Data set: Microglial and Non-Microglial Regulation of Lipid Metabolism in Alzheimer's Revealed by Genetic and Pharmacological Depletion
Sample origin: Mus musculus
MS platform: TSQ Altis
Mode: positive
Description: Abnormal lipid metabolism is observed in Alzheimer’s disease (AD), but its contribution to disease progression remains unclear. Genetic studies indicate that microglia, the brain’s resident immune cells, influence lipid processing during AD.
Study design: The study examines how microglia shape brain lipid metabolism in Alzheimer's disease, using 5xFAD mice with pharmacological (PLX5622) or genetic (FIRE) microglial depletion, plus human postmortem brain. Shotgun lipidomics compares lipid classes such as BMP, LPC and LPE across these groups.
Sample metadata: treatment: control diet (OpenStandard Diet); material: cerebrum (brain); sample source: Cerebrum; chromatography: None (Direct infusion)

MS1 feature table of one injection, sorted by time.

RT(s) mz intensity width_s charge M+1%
85 887.3 2.1e5 15 - -
85 910.0 2.0e5 15 - -
85 920.1 2.0e5 26 - -
85 635.4 1.8e5 25 - -
85 643.7 1.8e5 15 - -
86 915.1 3.5e5 7 - -
86 863.9 2.6e5 8 - -
86 954.7 2.3e5 41 - -
86 932.6 2.2e5 25 - -
86 976.5 2.1e5 35 - -
86 981.3 2.0e5 5 1 91
86 662.6 1.9e5 17 - -
86 655.8 1.9e5 7 - -
87 718.1 3.1e5 12 - -
87 968.7 2.9e5 10 - -
87 677.1 2.5e5 17 - -
87 905.2 2.4e5 24 - -
87 963.0 2.3e5 27 - -
87 950.7 2.3e5 31 - -
87 924.8 2.2e5 34 - -
87 659.7 2.1e5 16 - -
87 943.1 2.0e5 5 - -
87 610.1 1.4e5 10 - -
87 744.8 4.0e5 5 - -
87 825.1 3.6e5 20 - -
87 688.7 3.1e5 30 - -
87 880.6 3.0e5 44 - -
87 889.9 2.5e5 30 - -
87 994.8 2.4e5 67 - -
87 991.2 2.3e5 24 - -
87 874.3 2.2e5 6 - -
87 883.1 2.1e5 8 - -
87 930.1 2.0e5 17 - -
87 663.3 2.0e5 23 - -
87 605.8 1.9e5 9 - -
87 616.0 1.9e5 26 - -
87 628.2 1.8e5 12 - -
87 678.5 1.6e5 14 - -
87 641.2 1.6e5 16 - -
87 618.6 1.6e5 8 - -
